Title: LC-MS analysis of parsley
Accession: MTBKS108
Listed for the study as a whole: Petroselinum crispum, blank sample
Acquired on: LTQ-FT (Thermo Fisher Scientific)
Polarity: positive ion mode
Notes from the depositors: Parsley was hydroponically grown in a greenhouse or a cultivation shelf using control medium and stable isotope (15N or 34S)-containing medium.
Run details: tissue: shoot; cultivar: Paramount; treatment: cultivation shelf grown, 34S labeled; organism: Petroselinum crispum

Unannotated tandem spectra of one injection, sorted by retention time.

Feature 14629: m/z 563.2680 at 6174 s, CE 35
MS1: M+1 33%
mz,intensity
504.473,100
545.471,66
505.454,60
546.426,33
503.588,29
490.473,22
491.489,17
506.398,11
485.376,7
547.439,6
548.421,5
492.516,5
473.425,5
549.442,4

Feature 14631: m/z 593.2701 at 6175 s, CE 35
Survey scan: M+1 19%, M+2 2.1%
mz,intensity
519.433,100
533.426,83
574.588,66
575.530,63
520.562,29
491.563,28
459.293,18
534.450,15
583.420,14
561.409,13
339.320,12
442.346,10
543.554,8
532.488,7
392.399,6
578.331,6
531.534,6
485.338,5

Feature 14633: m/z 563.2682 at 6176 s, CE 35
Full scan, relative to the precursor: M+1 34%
mz,intensity
504.437,100
545.396,51
505.413,37
503.603,36
490.442,23
546.413,17
491.433,12
548.408,6
485.448,6
431.408,5
489.414,4

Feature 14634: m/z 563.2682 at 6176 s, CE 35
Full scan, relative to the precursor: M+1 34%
mz,intensity
504.419,100
545.431,72
505.400,69
546.420,37
490.394,23
491.434,21
506.475,14
485.413,7
547.409,7
492.521,6
548.372,5
549.488,5
486.496,5
473.484,5

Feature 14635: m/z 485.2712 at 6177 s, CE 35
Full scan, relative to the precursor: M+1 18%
mz,intensity
321.194,100
160.979,63
176.972,12
467.518,8
144.847,6
351.346,5

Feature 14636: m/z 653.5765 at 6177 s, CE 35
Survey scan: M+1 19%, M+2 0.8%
mz,intensity
383.374,100
635.436,52
401.217,31
389.203,20
355.379,16
341.206,15
215.136,15
369.358,13
201.116,12
271.097,12
273.154,12
521.296,11
219.050,11
519.215,11
272.176,10
373.398,10
595.568,9
407.082,9

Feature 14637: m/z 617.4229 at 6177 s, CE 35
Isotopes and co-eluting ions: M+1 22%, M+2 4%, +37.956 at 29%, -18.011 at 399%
mz,intensity
599.657,100
598.924,40
287.290,18
525.398,11
581.573,10
431.435,10
221.176,9
409.403,9
515.403,7
433.363,6
272.095,6
559.341,6
567.519,5
247.142,5
556.547,5
560.026,5
292.107,4
274.220,4

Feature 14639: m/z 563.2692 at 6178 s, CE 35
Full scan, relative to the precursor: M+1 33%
mz,intensity
504.399,100
505.382,66
545.436,61
546.429,33
503.412,24
490.435,19
491.416,18
506.481,11
485.364,7
492.416,6
547.429,5
548.351,5

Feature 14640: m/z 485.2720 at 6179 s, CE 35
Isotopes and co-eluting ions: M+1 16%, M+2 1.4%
mz,intensity
321.329,100
161.087,83
467.485,25
177.104,14
351.409,7
144.998,7
217.085,7
323.306,6

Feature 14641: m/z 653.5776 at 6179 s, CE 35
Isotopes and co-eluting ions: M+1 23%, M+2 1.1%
mz,intensity
383.414,100
635.643,48
634.994,44
401.258,37
271.098,26
521.264,23
355.341,20
201.035,18
215.051,18
607.577,17
389.376,16
333.375,15
233.182,12
204.974,12
406.779,10
569.453,9
272.129,9
341.338,8

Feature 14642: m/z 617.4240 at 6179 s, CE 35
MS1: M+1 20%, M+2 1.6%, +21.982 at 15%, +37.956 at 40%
mz,intensity
599.596,100
598.745,54
525.478,25
559.580,16
571.420,15
221.115,11
247.138,10
581.354,10
373.390,8
300.337,8
431.454,7
601.845,7
276.985,7
222.056,6
524.595,6
390.124,5
363.363,5
365.733,5

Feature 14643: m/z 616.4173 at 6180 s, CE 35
mz,intensity
598.583,100
597.511,52
523.461,32
524.526,21
221.207,17
299.218,12
540.392,11
261.228,11
465.519,10
377.341,10
558.356,10
579.341,8
424.883,7
584.250,6
373.310,6
381.395,6
445.424,6
542.171,6
